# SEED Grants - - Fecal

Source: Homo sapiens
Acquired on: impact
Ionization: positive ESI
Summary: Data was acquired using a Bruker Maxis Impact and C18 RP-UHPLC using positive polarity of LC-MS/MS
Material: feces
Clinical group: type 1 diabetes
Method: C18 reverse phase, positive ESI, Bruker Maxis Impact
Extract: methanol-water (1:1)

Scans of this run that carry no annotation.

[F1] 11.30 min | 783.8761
Peak m/z | intensity
90.9780 | 2
158.9664 | 3
226.9527 | 13
242.9268 | 2
243.9442 | 3
265.9634 | 2
294.9439 | 1
362.9232 | 2
467.3062 | 1
764.1918 | 24
764.5276 | 33
764.8002 | 2
764.8638 | 15
765.1989 | 5
765.5405 | 4
765.8234 | 2
765.8553 | 2
770.0132 | 2
780.2695 | 2
780.3603 | 1
780.4861 | 2
780.7712 | 3
782.1420 | 2
782.3338 | 4
783.8754 | 100

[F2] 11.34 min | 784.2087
Peak m/z | intensity
90.9804 | 2
158.9663 | 2
226.9528 | 20
242.9271 | 2
243.9428 | 5
265.9636 | 3
304.9730 | 3
362.9239 | 3
447.9041 | 3
467.3142 | 2
496.8377 | 2
667.7941 | 2
764.0867 | 2
764.1943 | 24
764.5287 | 34
764.8625 | 19
765.1399 | 2
765.1998 | 9
765.5327 | 4
765.8534 | 3
780.3427 | 3
780.5345 | 3
780.7209 | 3
781.5266 | 2
782.0187 | 3
782.1201 | 3
782.2484 | 2
782.3481 | 3
782.5392 | 6
784.2141 | 100

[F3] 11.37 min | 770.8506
Peak m/z | intensity
158.9663 | 15
226.9521 | 100
265.9641 | 7
294.9421 | 7
362.9273 | 20
430.9160 | 14

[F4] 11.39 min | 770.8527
Peak m/z | intensity
90.9782 | 8
158.9645 | 16
226.9517 | 100
227.9577 | 4
228.9563 | 4
294.9391 | 9
362.9269 | 24
430.9120 | 18
768.2835 | 5

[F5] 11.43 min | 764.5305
Peak m/z | intensity
90.9788 | 4
158.9646 | 9
216.9251 | 11
218.9196 | 4
226.9518 | 28
265.9572 | 3
294.9393 | 2
352.9028 | 4
354.8949 | 2
362.9228 | 6
753.5137 | 2
762.5182 | 3
762.6812 | 2
764.5303 | 100

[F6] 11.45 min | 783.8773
Peak m/z | intensity
129.9893 | 1
158.9639 | 1
226.9517 | 7
242.9261 | 1
243.9397 | 2
265.9596 | 1
362.9305 | 1
438.2907 | 1
447.9064 | 1
467.3225 | 1
467.8188 | 1
525.3443 | 1
737.5013 | 1
764.1872 | 5
764.5291 | 3
764.8615 | 3
765.2026 | 1
768.2803 | 1
779.6882 | 1
780.3410 | 1
780.5222 | 1
781.6934 | 1
782.1487 | 1
782.2842 | 1
782.3380 | 2
783.8763 | 100

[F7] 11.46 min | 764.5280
Peak m/z | intensity
90.9796 | 7
158.9659 | 5
216.9237 | 7
218.9207 | 4
226.9529 | 28
227.9586 | 3
265.9620 | 3
352.8994 | 4
354.8979 | 4
420.8901 | 3
760.8936 | 3
761.5057 | 3
761.7709 | 3
764.5264 | 100

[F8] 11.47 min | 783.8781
Peak m/z | intensity
90.9775 | 1
129.9881 | 1
158.9637 | 2
186.1247 | 1
226.9518 | 5
243.9414 | 1
265.9630 | 2
294.9353 | 1
351.2264 | 1
362.9284 | 1
409.7717 | 1
438.2962 | 1
447.8990 | 1
467.3079 | 1
496.3342 | 1
525.3506 | 1
563.3696 | 1
764.1974 | 3
764.5248 | 3
764.8543 | 1
765.0065 | 1
765.2010 | 1
765.5394 | 1
780.5234 | 1
780.7084 | 1
781.0282 | 1
781.9359 | 1
782.0763 | 1
782.1429 | 1
782.3351 | 1
783.8773 | 100

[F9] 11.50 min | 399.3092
Peak m/z | intensity
90.9793 | 9
129.9892 | 28
158.9663 | 7
397.2883 | 4
399.3095 | 100

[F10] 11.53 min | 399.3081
Peak m/z | intensity
85.9999 | 6
90.9773 | 4
129.9885 | 27
197.9747 | 4
265.9618 | 4
397.2968 | 4
397.3363 | 4
399.3095 | 100

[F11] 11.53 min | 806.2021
Peak m/z | intensity
158.9653 | 13
226.9507 | 44
265.9625 | 18
362.9259 | 11
401.9366 | 5
430.9162 | 7
780.5219 | 5
783.5419 | 69
783.8766 | 100
784.2145 | 77
784.5450 | 39
784.8803 | 16
785.2182 | 6

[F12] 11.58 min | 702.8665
Peak m/z | intensity
90.9778 | 8
158.9653 | 24
226.9524 | 100
227.9539 | 4
294.9390 | 5
362.9261 | 16
365.1395 | 4
430.9120 | 7

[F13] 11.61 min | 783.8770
Peak m/z | intensity
226.9532 | 3
242.9250 | 1
243.9420 | 1
265.9611 | 1
294.9430 | 1
438.2950 | 1
438.7938 | 1
467.3075 | 1
467.8129 | 1
525.3485 | 1
583.3896 | 1
764.5328 | 1
780.5200 | 1
782.1379 | 1
782.3304 | 1
783.8759 | 100

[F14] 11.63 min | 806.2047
Peak m/z | intensity
158.9639 | 9
226.9519 | 46
265.9644 | 22
362.9268 | 5
783.5400 | 83
783.8765 | 100
784.2109 | 67
784.5462 | 42
784.8774 | 19
785.2128 | 6
802.8862 | 5

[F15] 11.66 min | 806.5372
Peak m/z | intensity
158.9666 | 12
226.9527 | 34
265.9630 | 17
362.9261 | 8
401.9397 | 6
783.5428 | 75
783.8776 | 100
784.2111 | 59
784.5459 | 36
784.8813 | 17
785.2139 | 8
803.2155 | 5

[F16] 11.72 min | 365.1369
Peak m/z | intensity
90.9779 | 100
129.9919 | 5
158.9650 | 89
226.9522 | 29
243.1012 | 5
365.1378 | 94

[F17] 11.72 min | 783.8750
Peak m/z | intensity
129.9900 | 1
158.9670 | 1
226.9521 | 3
243.9419 | 1
265.9590 | 1
362.9300 | 1
612.4197 | 1
780.5295 | 1
782.1321 | 1
782.3509 | 1
783.8763 | 100

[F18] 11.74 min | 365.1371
Peak m/z | intensity
90.9779 | 100
129.9887 | 4
158.9654 | 75
226.9516 | 29
243.1000 | 6
365.1383 | 95

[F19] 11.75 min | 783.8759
Peak m/z | intensity
158.9649 | 1
226.9512 | 3
243.9418 | 1
265.9636 | 1
294.9419 | 1
362.9284 | 1
430.9101 | 1
496.3261 | 1
525.3555 | 1
781.9541 | 1
782.1367 | 1
782.3279 | 1
783.8770 | 100

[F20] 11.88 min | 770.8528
Peak m/z | intensity
158.9652 | 17
226.9522 | 100
227.9570 | 5
265.9622 | 5
294.9406 | 6
362.9270 | 20
430.9130 | 12

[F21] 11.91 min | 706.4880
Peak m/z | intensity
90.9785 | 6
129.9893 | 2
158.9651 | 14
226.9527 | 53
227.9565 | 3
228.9565 | 2
265.9641 | 2
294.9409 | 3
362.9257 | 5
365.1369 | 7
366.1422 | 3
686.8121 | 2
706.4874 | 100

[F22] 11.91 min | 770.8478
Peak m/z | intensity
90.9783 | 4
158.9656 | 19
226.9527 | 100
294.9413 | 6
362.9288 | 19
430.9147 | 13
767.7825 | 5

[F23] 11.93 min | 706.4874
Peak m/z | intensity
90.9776 | 3
158.9648 | 10
226.9526 | 35
227.9560 | 2
265.9655 | 2
294.9415 | 1
362.9279 | 3
365.1368 | 4
430.9146 | 2
706.4877 | 100

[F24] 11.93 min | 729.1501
Peak m/z | intensity
90.9790 | 5
129.9898 | 6
158.9657 | 10
226.9518 | 22
265.9595 | 5
685.4362 | 5
706.1550 | 93
706.4896 | 100
706.8212 | 69
707.1602 | 46
707.4856 | 17
707.8242 | 5
708.1534 | 4
709.4922 | 10
709.7397 | 5
709.9946 | 7
725.4980 | 4
726.5157 | 4
727.4700 | 6

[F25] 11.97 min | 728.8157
Peak m/z | intensity
90.9764 | 5
158.9668 | 10
226.9513 | 25
265.9618 | 11
362.9216 | 4
685.4457 | 4
706.0920 | 4
706.1543 | 100
706.4885 | 90
706.8220 | 89
707.0933 | 5
707.1559 | 40
707.4897 | 16
709.7350 | 6
710.2369 | 13
710.4923 | 4
710.7310 | 4
725.1630 | 7
725.2352 | 7
725.5018 | 11
725.8268 | 13
726.1783 | 6
726.4921 | 4

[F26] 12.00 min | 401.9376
Peak m/z | intensity
90.9782 | 8
129.9875 | 33
158.9648 | 6
337.1053 | 7
399.2136 | 6
399.3098 | 100
400.3137 | 21

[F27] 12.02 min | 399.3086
Peak m/z | intensity
90.9769 | 5
129.9888 | 27
399.3105 | 100

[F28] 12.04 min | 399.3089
Peak m/z | intensity
90.9779 | 6
129.9889 | 37
197.9774 | 6
379.3150 | 5
399.3096 | 100

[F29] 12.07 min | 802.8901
Peak m/z | intensity
158.9654 | 9
226.9525 | 49
243.9455 | 3
265.9622 | 6
294.9454 | 3
362.9243 | 6
401.9395 | 3
430.9112 | 6
774.1207 | 2
783.5399 | 18
783.8749 | 28
784.0423 | 3
784.2066 | 17
784.5346 | 9
784.8807 | 4
788.0407 | 2
794.8630 | 4
799.9369 | 3
800.1597 | 3
800.5613 | 4
802.8894 | 100

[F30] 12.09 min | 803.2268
Peak m/z | intensity
90.9765 | 5
158.9653 | 8
218.9216 | 2
226.9522 | 37
243.9437 | 3
265.9630 | 3
362.9240 | 3
430.9135 | 5
783.5426 | 12
783.8758 | 17
784.2191 | 7
784.5447 | 6
784.8677 | 2
791.1493 | 2
794.8633 | 2
795.2490 | 2
799.7422 | 2
799.9417 | 3
800.9415 | 4
803.2219 | 100

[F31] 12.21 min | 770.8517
Peak m/z | intensity
90.9789 | 6
158.9650 | 15
226.9521 | 100
227.9550 | 4
288.9243 | 5
294.9402 | 6
362.9270 | 27
430.9178 | 9
